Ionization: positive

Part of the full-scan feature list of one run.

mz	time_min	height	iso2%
622.351	3.26	2.5e4	-
151.034	3.28	8.7e3	-
553.527	3.28	8.2e3	-
423.278	3.28	5.1e3	-
149.045	3.28	2.1e4	-
553.779	3.28	8.4e3	-
251.006	3.28	6.6e3	-
203.064	3.29	1.0e4	-
255.945	3.30	1.3e4	-
758.425	3.30	7.6e3	-
736.447	3.30	6.5e3	-
299.111	3.30	2.8e4	-
407.154	3.31	6.0e3	-
744.870	3.31	5.7e3	-
272.933	3.32	8.3e3	-
285.131	3.32	1.2e4	-
819.048	3.32	6.5e3	-
910.051	3.32	5.5e3	-
846.069	3.33	3.1e4	-
185.115	3.33	2.7e4	-
846.272	3.33	2.0e4	-
939.848	3.33	1.6e4	-
766.705	3.33	1.5e4	-
939.739	3.33	1.2e4	-
766.863	3.33	1.0e4	-
830.676	3.33	9.1e3	-
712.157	3.33	9.1e3	-
651.289	3.33	7.9e3	-
905.919	3.33	7.9e3	-
830.842	3.33	6.3e3	-
247.083	3.33	6.1e3	-
857.570	3.33	5.9e3	-
591.643	3.33	5.8e3	-
664.613	3.33	5.5e3	-
705.229	3.33	4.1e4	-
846.168	3.33	2.4e4	-
650.979	3.33	1.8e4	-
939.960	3.33	1.5e4	-
714.731	3.33	6.7e3	-
906.100	3.33	6.5e3	-
769.155	3.34	4.7e4	-
769.335	3.34	3.8e4	-
705.143	3.34	3.5e4	-
705.312	3.34	3.0e4	-
769.517	3.34	1.9e4	-
651.058	3.34	1.8e4	-
651.209	3.34	8.5e3	-
767.011	3.34	6.3e3	-
576.369	3.34	6.0e3	-
996.510	3.34	5.9e3	-
272.936	3.34	8.7e3	-
576.375	3.34	6.7e3	-
715.515	3.34	5.8e3	-
750.460	3.35	2.6e4	12
240.150	3.35	2.1e4	-
467.302	3.35	9.0e3	-
772.425	3.35	8.2e3	-
592.369	3.35	6.6e3	-
940.406	3.35	5.8e3	-
236.999	3.35	5.7e3	-
537.281	3.35	5.5e3	-
536.284	3.35	2.6e4	-
469.776	3.35	5.2e3	-
276.041	3.36	1.3e4	-
490.279	3.36	5.0e3	-
940.071	3.36	1.5e4	-
940.298	3.36	7.8e3	-
254.060	3.36	6.7e3	-
942.391	3.37	1.1e4	-
940.177	3.37	1.0e4	-
594.547	3.37	8.5e3	-
594.297	3.37	5.9e3	-
641.249	3.37	5.7e3	-
491.791	3.38	5.6e3	-
489.316	3.39	1.0e4	-
655.958	3.39	5.9e3	-
819.687	3.39	5.2e3	-
830.561	3.39	1.2e4	-
922.613	3.39	9.3e3	-
830.666	3.39	8.9e3	-
922.837	3.39	6.9e3	-
922.725	3.39	6.9e3	-
755.244	3.39	5.4e3	-
425.396	3.40	4.7e4	-
830.360	3.40	1.3e4	-
871.345	3.40	9.2e3	-
425.561	3.40	9.1e3	-
755.145	3.40	8.7e3	-
922.505	3.40	8.4e3	-
427.395	3.40	6.8e3	-
411.192	3.41	1.2e4	-
873.354	3.41	6.5e3	-
427.675	3.41	5.9e3	-
991.376	3.41	1.7e4	-
933.060	3.41	1.5e4	-
511.326	3.42	1.1e4	-
387.137	3.42	7.4e3	-
513.803	3.42	6.2e3	-
388.192	3.42	5.7e3	-
203.064	3.43	1.4e4	-
758.421	3.43	5.8e3	-
805.792	3.43	5.3e3	-
215.093	3.43	5.2e3	-
805.387	3.43	8.3e3	-
805.583	3.43	6.2e3	-
842.599	3.43	5.3e3	-
805.187	3.44	6.8e3	-
637.864	3.44	5.8e3	-
411.170	3.44	2.2e4	32
433.150	3.44	5.9e3	-
533.340	3.45	1.4e4	-
535.817	3.45	7.3e3	-
241.114	3.46	7.8e3	-
329.186	3.47	1.1e4	-
750.460	3.47	9.7e3	-
723.671	3.47	6.4e3	-
255.945	3.47	1.4e4	-
272.936	3.47	8.1e3	-
573.279	3.47	5.5e3	-
61.008	3.47	5.0e3	-
555.354	3.48	1.4e4	-
304.247	3.48	9.7e3	-
557.829	3.48	8.8e3	-
723.869	3.48	7.7e3	-
775.501	3.48	8.2e3	-
835.005	3.48	6.5e3	-
229.142	3.48	6.2e3	-
236.999	3.49	5.7e3	-
229.139	3.49	5.2e3	-
577.366	3.50	1.5e4	-
184.002	3.50	1.4e4	-
331.207	3.50	9.9e3	-
579.842	3.50	7.6e3	-
279.093	3.52	5.1e4	-
298.042	3.52	5.0e4	-
316.052	3.52	1.4e4	-
188.918	3.52	1.3e4	-
318.874	3.52	1.2e4	-
273.954	3.52	8.1e3	-
272.936	3.52	8.5e3	-
601.854	3.53	7.0e3	-
599.378	3.53	1.5e4	-
712.047	3.54	1.9e4	-
193.130	3.54	7.2e3	-
82.014	3.54	6.3e3	-
678.572	3.55	1.4e4	-
621.392	3.55	1.4e4	-
847.961	3.55	1.2e4	-
848.211	3.55	1.1e4	-
678.974	3.55	9.5e3	-
678.369	3.55	7.1e3	-
847.718	3.55	6.3e3	-
623.867	3.55	5.9e3	-
679.178	3.55	5.5e3	-
678.773	3.56	1.3e4	-
648.765	3.56	7.0e3	-
359.142	3.57	2.6e4	-
779.402	3.57	6.8e3	-
643.405	3.58	1.2e4	-
645.881	3.58	6.1e3	-
112.978	3.58	1.2e4	-
695.881	3.60	4.2e4	-
373.159	3.60	3.9e4	-
476.908	3.60	2.3e4	-
706.872	3.60	2.0e4	-
714.854	3.60	1.7e4	-
291.206	3.60	1.3e4	-
613.341	3.60	1.3e4	-
236.168	3.60	5.8e3	-
665.417	3.60	1.1e4	-
239.966	3.60	8.7e3	-
725.841	3.60	5.9e3	-
255.942	3.61	1.1e4	-
236.164	3.61	5.4e3	-
720.449	3.61	1.4e4	-
742.429	3.61	7.3e3	-
430.331	3.62	1.6e4	-
149.060	3.62	1.6e4	-
118.065	3.62	9.2e3	-
576.371	3.62	6.4e3	-
199.131	3.62	6.3e3	-
656.064	3.62	5.7e3	-
689.907	3.62	5.1e3	-
465.953	3.62	5.0e3	-
646.576	3.63	3.2e4	-
646.826	3.63	2.9e4	-
646.325	3.63	2.2e4	-
861.428	3.63	1.1e4	-
687.428	3.63	1.0e4	-
272.933	3.63	9.4e3	-
464.302	3.63	6.4e3	-
312.151	3.63	5.7e3	-
862.429	3.63	5.6e3	-
736.396	3.64	7.6e3	-
709.444	3.64	9.8e3	-
478.974	3.64	7.3e3	-
480.627	3.64	6.9e3	-
788.927	3.65	7.6e3	-
218.151	3.65	5.4e3	-
331.205	3.65	5.4e3	-
142.976	3.66	3.5e4	-
731.461	3.66	1.1e4	-
493.652	3.66	1.0e4	-
495.302	3.66	8.5e3	-
731.953	3.66	6.7e3	-
558.361	3.68	9.3e3	-
884.488	3.68	9.0e3	-
711.901	3.68	6.0e3	-
580.342	3.68	5.8e3	-
737.398	3.68	1.2e4	-
884.679	3.68	1.2e4	-
884.877	3.68	1.1e4	-
508.326	3.68	1.1e4	-
737.233	3.68	1.0e4	-
753.465	3.68	8.8e3	-
885.072	3.68	7.5e3	-
126.992	3.68	5.1e3	-
509.977	3.69	7.5e3	-
165.046	3.69	6.8e3	-
523.002	3.70	1.2e4	-
524.654	3.70	1.1e4	-
775.484	3.70	8.1e3	-
777.968	3.70	5.2e3	-
593.329	3.71	5.5e3	-
236.999	3.71	5.4e3	-
537.679	3.72	1.5e4	-
539.330	3.72	1.1e4	-
797.996	3.72	5.7e3	-
595.349	3.73	9.1e3	-
591.314	3.73	7.0e3	-
272.200	3.73	1.7e4	-
552.352	3.74	1.6e4	-
554.004	3.74	1.1e4	-
819.505	3.74	6.5e3	-
218.151	3.74	5.3e3	-
337.225	3.74	9.2e3	-
130.966	3.75	2.4e4	-
567.028	3.75	1.7e4	-
568.681	3.75	1.2e4	-
326.085	3.75	1.1e4	-
239.966	3.75	8.1e3	-
841.521	3.75	6.2e3	-
581.699	3.77	1.6e4	58
582.043	3.77	1.5e4	-
583.355	3.77	1.1e4	-
582.371	3.77	6.9e3	-
863.533	3.77	5.8e3	-
773.417	3.77	5.1e3	-
761.914	3.77	3.3e4	-
914.293	3.77	3.1e4	-
761.748	3.77	2.6e4	-
913.895	3.77	2.3e4	-
762.248	3.77	2.2e4	-
914.493	3.77	2.0e4	-
761.581	3.77	1.1e4	-
914.692	3.77	1.0e4	-
272.936	3.77	8.7e3	-
921.679	3.77	7.2e3	-
768.077	3.77	6.6e3	-
768.569	3.77	6.0e3	-
918.686	3.77	5.2e3	-
914.093	3.78	3.3e4	-
342.263	3.78	2.0e4	-
913.686	3.78	9.3e3	-
768.404	3.78	9.0e3	-
921.888	3.78	6.6e3	-
596.380	3.78	1.5e4	-
598.362	3.78	8.7e3	-
885.541	3.78	5.3e3	-
81.521	3.79	1.3e4	-
385.147	3.79	1.8e4	-
612.708	3.79	9.7e3	-
611.057	3.80	1.4e4	-
398.762	3.80	6.8e3	-
759.570	3.81	7.9e3	-
720.447	3.82	2.5e4	-
742.431	3.82	2.1e4	-
625.729	3.82	1.4e4	-
627.377	3.82	8.3e3	-
124.086	3.82	6.9e3	-
720.456	3.82	2.2e4	-
158.961	3.82	7.8e3	-
640.740	3.83	1.2e4	-
642.057	3.83	8.9e3	-
784.581	3.83	8.0e3	-
844.251	3.83	7.1e3	-
486.050	3.83	5.7e3	-
676.801	3.83	5.1e3	-
758.567	3.83	1.7e4	-
655.085	3.84	1.1e4	-
656.728	3.84	6.4e3	-
669.752	3.85	1.1e4	-
671.406	3.85	7.3e3	-
507.075	3.85	6.8e3	-
508.062	3.85	6.7e3	-
506.824	3.85	6.5e3	-
508.315	3.85	6.5e3	-
716.456	3.86	5.4e4	9
558.362	3.86	4.9e4	6
522.342	3.86	2.1e4	-
734.960	3.86	1.5e4	-
540.351	3.86	1.4e4	-
772.420	3.86	1.4e4	-
698.446	3.86	1.1e4	-
518.085	3.86	8.1e3	-
519.322	3.86	8.0e3	-
576.620	3.86	7.7e3	-
756.730	3.86	5.3e3	-
772.427	3.87	1.2e4	-
684.431	3.87	9.5e3	-
519.074	3.87	8.1e3	-
517.831	3.87	6.4e3	-
530.329	3.88	9.5e3	-
530.076	3.88	9.5e3	-
699.108	3.88	9.2e3	-
529.089	3.88	8.6e3	-
528.841	3.88	8.4e3	-
701.090	3.88	6.3e3	-
748.446	3.88	9.6e3	-
541.334	3.89	1.2e4	-
541.083	3.89	1.0e4	-
539.844	3.89	1.0e4	-
540.094	3.89	1.0e4	-
713.784	3.89	8.3e3	-
542.576	3.89	5.4e3	-
552.091	3.90	1.2e4	-
552.341	3.90	1.2e4	-
551.102	3.90	1.2e4	-
784.585	3.90	9.3e3	-
550.854	3.90	1.1e4	-
728.458	3.90	8.6e3	-
730.106	3.90	5.8e3	-
553.334	3.90	5.7e3	-
553.584	3.90	5.3e3	-
401.153	3.91	2.1e4	-
562.111	3.91	1.4e4	-
561.860	3.91	1.2e4	-
743.131	3.91	7.3e3	-
564.590	3.91	5.3e3	-
563.348	3.91	1.4e4	-
563.098	3.91	1.3e4	-
564.337	3.91	5.8e3	-
743.798	3.91	5.2e3	-
744.779	3.91	5.0e3	-
759.791	3.92	6.0e3	-
575.339	3.92	5.7e3	-
573.117	3.93	1.6e4	-
574.352	3.93	1.5e4	-
574.103	3.93	1.3e4	-
572.866	3.93	1.3e4	-
575.600	3.93	6.9e3	-
757.806	3.93	6.6e3	-
568.859	3.93	5.6e3	-
573.620	3.93	5.2e3	-
584.123	3.93	1.7e4	-
583.871	3.93	1.5e4	-
585.358	3.93	1.4e4	-
782.565	3.93	7.5e3	-
908.742	3.93	5.3e3	-
585.109	3.94	1.7e4	-
772.815	3.94	1.1e4	-
773.154	3.94	6.7e3	-
584.625	3.94	5.7e3	-
579.866	3.94	5.2e3	-
774.473	3.94	5.0e3	-
787.491	3.94	8.1e3	-
590.866	3.94	5.7e3	-
789.144	3.94	5.5e3	-
595.128	3.95	2.0e4	-
596.367	3.95	1.7e4	-
594.879	3.95	1.6e4	-
596.117	3.95	1.6e4	-
597.358	3.95	8.0e3	-
595.627	3.95	6.1e3	-
596.868	3.95	5.5e3	-
597.609	3.95	9.5e3	-
759.577	3.95	7.1e3	-
606.636	3.95	7.0e3	-
780.550	3.95	6.9e3	-
801.833	3.95	6.5e3	-
607.875	3.95	5.6e3	-
606.136	3.96	2.2e4	-
607.376	3.96	2.0e4	-
605.885	3.96	1.8e4	-
607.124	3.96	1.6e4	-
608.619	3.96	9.3e3	-
608.369	3.96	7.5e3	-
802.510	3.96	6.6e3	-
601.876	3.96	5.4e3	-
785.583	3.96	6.7e3	-
818.157	3.96	5.9e3	-
617.145	3.97	2.6e4	-
618.381	3.97	2.3e4	-
616.892	3.97	2.2e4	-
618.132	3.97	1.8e4	-
617.645	3.97	8.3e3	-
816.508	3.97	7.9e3	-
618.883	3.97	6.8e3	-
612.885	3.97	6.6e3	-
498.310	3.97	5.6e3	-
